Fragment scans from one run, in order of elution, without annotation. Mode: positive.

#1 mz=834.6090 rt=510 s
49.948 12
184.067 100
185.072 14
204.080 22
207.996 12
217.103 13
228.226 13
229.964 14
236.234 39
252.231 14
264.266 28
282.267 12
341.302 12
439.195 13
464.354 16
470.322 12
474.464 11
475.455 16
478.318 11
481.242 12
492.474 59
493.480 27
496.386 13
577.525 15
637.134 12
649.525 12
653.542 21
669.442 12
707.496 16
756.537 11
765.167 14
766.902 14
768.622 16
776.585 17
816.573 12
817.577 19

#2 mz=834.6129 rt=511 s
63.038 13
121.093 13
173.835 13
184.068 63
186.070 12
221.845 17
236.231 53
251.123 12
254.242 12
264.263 28
265.265 15
272.994 14
314.197 17
329.313 12
381.196 13
385.273 16
399.055 16
471.312 15
472.297 14
474.462 15
476.480 15
479.306 12
492.475 100
493.481 35
497.397 12
580.970 12
604.397 13
650.572 12
766.564 12
769.578 12
774.576 20
783.492 12
816.586 15
817.586 19
832.572 16
832.681 25

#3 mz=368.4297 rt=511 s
170.184 67
184.072 82
190.998 41
193.188 74
207.055 67
268.975 56
286.075 83
291.050 73
309.202 56
324.328 71
348.239 42
366.231 100

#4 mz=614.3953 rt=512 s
104.992 47
111.112 21
126.047 24
133.078 22
138.047 100
145.049 26
162.112 21
168.060 85
181.129 23
186.073 47
187.078 23
204.080 86
264.266 24
274.234 25
283.762 23
299.277 23
336.245 23
345.199 59
348.150 27
366.131 86
367.145 31
375.349 21
413.284 25
414.887 28
463.758 23
501.323 25
503.518 22
505.517 23
520.500 58
521.510 45
522.123 23
522.978 23
533.950 25
586.844 21
610.560 20
611.318 25

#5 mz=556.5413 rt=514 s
131.039 16
211.066 24
213.978 21
225.075 20
256.254 16
263.153 18
264.258 22
272.311 17
273.263 20
275.148 16
283.260 100
284.267 23
285.265 23
286.153 25
299.040 19
300.287 76
301.285 36
303.089 19
311.282 16
313.210 24
315.146 20
328.314 22
331.171 21
358.973 20
360.025 19
378.029 24
390.981 27
429.258 18
432.500 20
446.241 20
448.252 17
464.337 22
477.231 17
478.344 20
482.233 17
500.379 27

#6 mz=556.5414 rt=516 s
132.022 19
146.117 19
151.064 20
152.872 14
167.099 18
184.197 14
185.010 15
210.090 18
212.052 14
236.138 14
238.769 16
247.235 15
256.257 28
279.129 15
283.182 19
283.256 100
290.260 14
293.175 15
300.288 53
301.288 23
311.287 24
318.298 17
320.188 20
339.221 19
361.200 18
367.191 21
395.668 19
421.303 22
424.309 16
450.310 19
455.220 16
478.345 15
494.502 17
533.288 14
538.516 14
554.877 17

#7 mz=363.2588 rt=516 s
93.026 31
93.059 19
95.075 30
105.023 21
149.017 100
201.056 17
234.064 20
251.073 22
252.051 19
253.072 22
266.131 15
280.104 19

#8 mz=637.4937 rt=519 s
127.072 29
139.047 30
170.990 26
177.085 60
205.076 64
212.046 28
251.123 30
263.188 29
270.102 29
279.105 38
279.184 35
283.976 28
292.103 40
305.139 29
313.180 99
314.191 43
315.174 26
317.109 27
336.190 41
351.242 38
357.033 27
371.090 34
386.220 29
393.099 28
397.270 100
421.290 34
488.914 25
499.253 30
526.309 28
567.358 29
581.309 28
582.236 35
630.617 31
635.392 73
635.512 29
637.489 52

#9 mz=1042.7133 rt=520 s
264.261 5
282.278 7
318.300 6
386.234 14
395.310 7
458.392 7
465.464 6
509.211 7
518.498 9
520.514 6
536.504 10
537.498 13
538.464 6
538.520 18
539.524 8
554.525 7
556.314 6
556.450 7
556.525 100
557.529 64
558.537 16
558.583 7
581.338 9
681.504 7
718.571 12
719.647 6
720.592 5
729.506 6
736.589 6
742.575 6
769.580 6
780.569 6
795.649 6
880.617 6
882.633 6
1022.659 7

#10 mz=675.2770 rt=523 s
104.099 29
118.112 26
147.102 29
207.090 23
239.086 23
329.241 23
339.226 26
361.143 26
363.981 25
392.772 30
393.785 26
402.129 21
403.159 20
404.778 57
407.142 100
408.141 52
426.756 32
428.142 25
448.248 21
461.084 33
490.356 23
558.274 21
559.031 29
578.579 25
596.562 22
598.240 24
611.008 22
638.601 33
641.072 28
643.412 21
650.415 26
654.282 21
654.321 24
655.259 30
657.273 27
673.338 25

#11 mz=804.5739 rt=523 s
135.004 10
164.002 7
166.052 7
184.067 100
185.072 29
185.092 10
186.070 9
274.086 9
283.246 10
333.046 10
337.362 7
363.286 7
363.328 8
389.298 8
389.341 7
393.281 8
410.236 7
413.262 12
444.242 7
490.235 7
553.302 7
616.375 7
621.505 7
625.547 8
663.566 10
667.622 7
677.285 10
697.470 7
721.469 7
745.503 8
747.468 7
750.511 7
800.648 11
801.554 8
801.648 8
802.659 16

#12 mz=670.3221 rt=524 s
133.095 12
138.059 14
157.102 14
168.061 15
173.017 12
177.103 13
236.233 10
264.268 19
269.099 11
284.295 15
329.094 20
329.208 13
340.355 12
366.155 10
386.216 15
407.135 17
421.230 12
477.718 12
478.253 12
526.762 11
531.622 10
538.549 11
542.184 13
558.848 14
574.462 10
591.771 10
594.591 11
595.305 10
597.219 73
598.228 10
598.586 11
652.945 10
653.281 100
654.291 33
655.285 18
667.499 12

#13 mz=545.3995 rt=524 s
104.997 17
109.014 13
110.100 19
111.110 15
115.019 17
124.993 16
133.060 15
137.053 15
177.018 34
177.108 14
179.066 18
183.169 100
184.978 16
185.187 13
226.075 18
239.197 13
283.146 14
319.186 24
322.193 14
339.216 15
340.259 15
343.198 13
376.344 14
382.039 13
394.423 15
402.329 17
413.277 13
464.367 14
465.375 13
469.151 14
477.301 14
479.334 28
490.367 25
493.373 16
503.464 15
543.421 15

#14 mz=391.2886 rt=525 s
98.977 15
124.995 11
149.017 100
150.022 28
162.941 14
163.012 16
166.054 14
170.065 15
170.993 16
176.040 14
180.955 13
184.073 16
184.883 11
198.971 21
207.033 22
215.100 21
222.017 13
224.053 15
230.236 12
233.052 12
255.999 9
262.276 11
284.292 13
296.189 11
313.211 13
314.208 10
319.189 28
329.191 15
331.216 18
332.912 23
339.218 29
341.766 11
357.221 12
361.189 9
386.959 10
388.396 13

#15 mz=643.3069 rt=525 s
121.004 54
122.008 44
126.052 42
136.999 73
152.995 41
171.008 55
172.007 47
172.050 44
173.083 43
177.113 45
189.078 44
196.239 38
203.107 42
264.261 38
274.271 38
280.999 44
303.183 38
312.319 79
315.708 43
320.025 36
320.157 57
322.111 50
337.187 41
337.275 38
373.290 38
375.704 38
391.304 100
392.309 74
393.281 44
410.233 39
479.320 47
521.497 38
640.517 82
640.922 47
641.436 69
641.510 51

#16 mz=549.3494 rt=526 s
95.079 44
97.020 55
139.073 44
146.088 79
155.002 48
168.078 44
185.078 57
198.974 58
202.116 81
204.132 45
208.067 62
213.039 41
225.073 76
266.136 80
313.202 44
321.208 66
326.960 42
331.204 46
343.198 53
355.877 44
376.178 53
376.394 40
380.291 40
428.245 50
437.212 48
438.217 53
466.827 50
467.369 52
473.163 45
478.328 53
489.309 100
490.317 68
490.367 69
491.395 46
492.335 42
493.372 47

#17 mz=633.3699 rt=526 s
138.047 67
144.058 100
166.083 50
168.063 42
232.120 36
266.271 43
292.144 43
311.252 45
313.214 45
321.108 45
325.156 59
330.163 39
358.193 48
382.230 44
408.779 38
448.155 51
458.393 45
464.204 50
505.045 47
518.389 41
537.538 42
538.687 55
542.316 44
543.407 41
572.394 35
576.424 48
589.214 43
603.033 37
617.427 60
620.680 43
621.320 39
628.955 53
630.473 43
631.397 50
631.514 47

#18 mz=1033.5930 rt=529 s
66.925 6
142.862 5
205.082 6
228.286 6
313.281 8
366.140 5
408.344 5
409.320 6
410.319 11
413.264 100
413.317 7
414.267 32
415.183 5
415.268 5
431.243 5
431.284 6
476.266 5
516.293 5
564.614 5
573.399 5
614.450 5
619.499 5
621.299 7
630.293 5
641.339 5
643.292 55
643.642 5
644.293 27
645.298 5
646.289 5
659.269 5
661.273 7
662.301 5
760.579 5
869.550 5
1030.618 7

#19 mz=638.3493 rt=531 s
122.096 10
166.082 12
177.089 12
187.114 10
193.030 10
197.130 11
208.148 10
215.133 24
231.236 10
238.990 11
239.042 11
243.170 15
263.202 9
271.201 31
277.171 11
279.111 17
280.112 15
304.282 11
313.177 26
314.174 9
335.174 54
336.177 13
338.348 20
367.317 11
453.124 13
469.306 11
509.186 100
510.184 21
511.072 10
565.251 62
566.250 40
609.091 9
621.309 65
622.315 28
623.304 12
624.333 15

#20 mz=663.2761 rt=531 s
168.062 56
184.070 30
204.080 29
274.079 27
285.087 25
303.165 33
307.214 24
317.162 22
321.211 25
323.111 23
335.189 22
337.271 27
378.667 30
379.767 33
380.272 34
395.371 28
399.277 25
464.349 26
493.164 41
594.280 29
617.872 25
620.412 24
621.317 25
622.312 27
623.316 26
624.716 39
625.566 24
626.602 23
643.292 100
644.287 53
651.455 38
660.033 30
660.198 23
660.577 38
660.664 31
661.548 24

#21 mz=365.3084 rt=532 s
121.080 20
130.093 30
149.017 100
151.042 22
156.168 25
177.163 14
198.848 18
207.058 6
213.004 24
251.035 13
268.172 20
284.301 19
286.294 16
296.164 18
319.751 20
325.098 17
337.139 15
345.959 12
345.986 21
347.182 19

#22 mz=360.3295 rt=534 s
130.993 33
135.108 33
158.960 30
210.015 25
226.980 28
243.163 19
265.022 28
278.093 32
307.244 27
308.251 12
323.221 30
341.234 100
341.375 21

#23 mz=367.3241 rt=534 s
93.063 92
98.977 100
99.037 70
103.067 62
109.095 78
122.041 71
127.034 71
128.034 46
147.109 52
151.936 75
158.026 57
195.006 67
234.895 81
235.219 57
312.161 60
322.042 70
325.289 35
347.204 51
347.234 56
363.233 60

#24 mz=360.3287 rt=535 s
99.138 12
121.021 48
147.105 45
149.126 49
230.063 60
242.042 100
252.086 23
257.156 59
275.174 60
283.118 47
283.249 59
297.195 73
315.333 44
323.221 70
324.228 59
327.262 29
334.969 41
341.233 78
342.236 96
358.204 71

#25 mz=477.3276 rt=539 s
104.997 16
127.066 15
137.044 15
153.048 46
154.055 13
171.059 12
193.045 17
204.089 16
215.053 13
216.994 14
231.133 16
235.051 11
236.062 11
238.151 10
240.117 14
254.073 16
287.688 18
290.097 14
304.161 14
305.175 12
310.371 14
339.210 18
357.248 12
359.244 13
363.237 15
365.189 100
366.191 33
367.210 31
379.178 15
391.322 11
417.294 25
418.304 17
421.204 12
434.430 13
475.229 14
475.318 14

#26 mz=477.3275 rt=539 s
105.879 12
109.093 11
123.109 10
134.974 8
153.050 43
154.051 17
162.987 9
166.994 5
171.052 9
172.067 9
177.103 8
192.958 7
193.041 9
194.989 7
195.097 9
203.787 8
221.126 8
253.062 12
305.171 10
306.169 5
313.199 7
346.689 6
362.225 7
365.189 100
366.193 6
381.292 7
382.961 12
391.303 5
417.289 8
418.301 9
419.292 6
436.186 9
442.315 6
458.316 7
475.259 6
475.307 7

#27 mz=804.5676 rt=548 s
184.067 23
185.071 3
301.138 2
319.655 2
337.272 3
363.288 3
413.264 100
414.265 34
415.266 11
416.268 3
759.544 2

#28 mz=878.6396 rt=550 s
158.161 11
184.068 26
229.129 9
247.245 9
254.248 9
259.150 8
262.157 8
264.266 8
273.255 9
282.272 9
302.684 8
328.094 8
394.011 10
413.261 28
414.267 8
428.302 8
455.721 9
486.347 13
487.354 9
506.498 15
518.489 41
519.490 29
519.544 9
520.501 11
536.501 100
536.564 9
537.501 34
556.545 9
643.291 18
663.320 8
683.229 11
698.546 19
698.637 9
699.550 12
860.606 10
861.614 12

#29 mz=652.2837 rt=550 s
131.098 35
133.081 27
170.997 37
214.138 32
251.063 25
292.144 22
292.171 41
308.202 33
310.154 24
312.320 27
323.168 21
334.165 35
352.175 25
363.188 27
403.218 32
417.148 25
447.170 100
458.780 43
475.285 37
479.332 34
505.013 22
505.769 22
535.413 27
565.263 28
567.255 22
612.700 33
621.305 44
621.483 24
622.323 21
623.299 23
631.627 25
632.362 29
635.382 38
650.445 21
650.597 24

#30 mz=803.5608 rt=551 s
46.048 6
102.089 5
141.039 6
145.989 5
146.978 10
164.004 12
184.069 100
185.068 15
186.021 6
186.123 6
191.122 6
301.142 5
335.333 5
351.130 5
382.443 5
385.273 6
389.320 7
413.265 20
414.272 6
435.368 5
436.074 6
446.332 6
472.248 5
472.353 5
491.319 8
615.555 5
618.599 5
620.318 5
643.289 5
664.586 6
723.260 5
747.486 6
782.573 5
800.642 19
800.732 6
801.655 8

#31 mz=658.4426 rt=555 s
116.078 62
125.128 71
161.110 65
168.101 61
187.070 49
190.146 54
205.139 58
209.237 54
217.176 72
246.135 53
248.165 59
261.194 53
265.265 49
292.150 79
310.161 74
312.161 66
336.179 64
353.172 58
354.182 56
373.293 48
472.357 51
473.811 76
483.443 53
487.292 54
487.353 49
493.897 53
546.291 52
546.327 61
547.290 68
548.338 49
595.906 49
598.421 100
599.407 51
643.608 56
652.176 49
656.640 56

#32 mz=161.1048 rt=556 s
91.041 15
115.047 28
118.049 23
119.057 21
129.065 28
131.054 35
133.064 15
133.081 26
134.088 36
143.059 39
144.075 31
145.069 65
146.077 100
147.085 36
148.105 28
159.083 26

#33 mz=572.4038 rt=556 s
133.078 16
147.112 15
169.046 15
174.126 15
202.120 44
213.076 19
221.043 14
225.072 18
230.115 19
248.123 72
249.126 14
250.169 16
262.843 17
266.134 33
267.137 15
279.188 85
281.200 19
283.252 17
313.179 23
317.168 15
348.131 15
352.197 16
361.763 18
369.761 15
399.237 19
400.240 24
402.404 14
404.406 14
415.730 15
460.264 100
464.340 15
469.193 16
512.368 63
513.375 17
531.883 17
569.396 19

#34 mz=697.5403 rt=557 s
71.033 14
104.103 13
114.048 12
115.085 18
133.081 16
177.105 15
184.069 100
213.230 11
227.205 11
237.111 15
245.143 14
264.263 12
275.256 11
311.286 14
323.103 11
339.294 16
355.291 16
397.347 13
406.770 14
413.259 11
426.813 11
474.461 11
492.466 12
492.775 13
503.829 11
514.461 27
515.456 22
516.468 15
565.886 15
586.632 17
638.448 74
639.450 47
640.480 14
693.607 18
694.511 14
697.531 29

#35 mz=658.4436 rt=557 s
163.103 67
217.801 36
219.133 60
223.065 75
235.170 52
257.133 49
266.254 48
274.135 42
279.138 47
291.196 39
292.155 59
353.164 48
354.216 52
359.179 49
366.257 49
382.284 59
391.297 65
393.300 43
394.422 37
426.932 54
463.291 56
492.294 73
519.934 49
546.310 69
547.290 46
552.296 47
566.388 44
599.396 64
599.414 39
600.430 48
616.251 42
620.466 53
637.415 53
644.587 51
655.467 100
655.585 39

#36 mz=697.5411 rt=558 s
105.062 25
146.979 21
168.068 23
184.067 100
262.260 20
263.089 17
264.269 18
270.125 18
279.079 17
280.260 13
290.182 13
311.298 18
337.263 35
339.282 27
378.764 17
418.506 13
442.303 13
474.466 13
478.962 14
514.460 74
515.462 15
521.478 18
615.037 16
620.447 14
638.048 17
638.453 65
638.526 18
639.455 33
640.458 18
641.445 16
644.452 16
680.555 13
683.533 15
683.579 15
694.503 23
695.564 15

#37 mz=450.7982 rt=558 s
58.896 55
109.095 48
144.974 48
188.119 46
219.167 87
237.023 30
250.169 31
252.262 35
264.263 87
265.275 54
279.036 37
303.034 47
319.029 39
319.754 30
321.033 49
325.163 30
327.305 41
339.753 36
361.783 38
369.764 100
381.064 43
386.231 37
391.205 33
394.300 46
398.252 41
411.765 50
413.259 52
420.772 55
421.278 55
421.777 51
422.122 45
432.781 41
442.244 30
442.287 45
442.793 64
449.137 30

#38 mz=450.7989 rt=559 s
101.017 46
144.015 43
171.128 62
186.809 60
186.975 44
188.032 42
189.004 56
220.171 43
237.023 48
247.010 45
250.090 64
250.962 63
257.258 49
261.018 46
264.263 100
266.267 59
273.023 43
275.125 41
276.923 65
282.277 87
285.214 42
301.026 63
305.046 64
349.190 57
353.973 66
360.754 58
369.755 83
370.255 53
418.270 52
419.133 52
421.266 42
430.970 46
432.785 74
441.783 65
442.283 65
449.274 47

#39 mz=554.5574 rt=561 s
155.009 56
177.110 48
205.139 46
212.136 39
223.065 37
225.033 42
237.104 45
239.147 45
270.273 37
271.278 39
283.263 48
284.288 47
285.271 35
288.286 45
300.055 39
303.262 38
311.290 100
312.299 47
313.178 37
313.298 49
316.174 42
318.293 45
341.022 46
344.315 46
360.021 46
372.340 36
379.399 70
397.423 33
445.963 38
476.314 47
482.228 42
490.349 39
507.345 55
523.811 40
531.131 33
551.629 75

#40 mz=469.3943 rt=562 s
112.007 89
154.895 59
172.109 79
175.138 60
176.095 87
185.013 79
210.794 19
219.165 87
225.182 73
228.124 95
246.110 100
261.027 60
264.252 70
277.141 81
282.274 91
287.042 75
296.986 84
299.776 59
308.261 68
319.025 57
329.103 40
336.026 71
343.806 65
421.347 76
427.236 56
445.236 73
461.118 46
462.170 60
467.516 48

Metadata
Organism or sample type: Homo sapiens
Mass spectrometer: maXis
Sample: clinical group: cystic fibrosis; extract: ethyl acetate then methanol; material: sputum
Dataset: Old Sputum Longitudinal
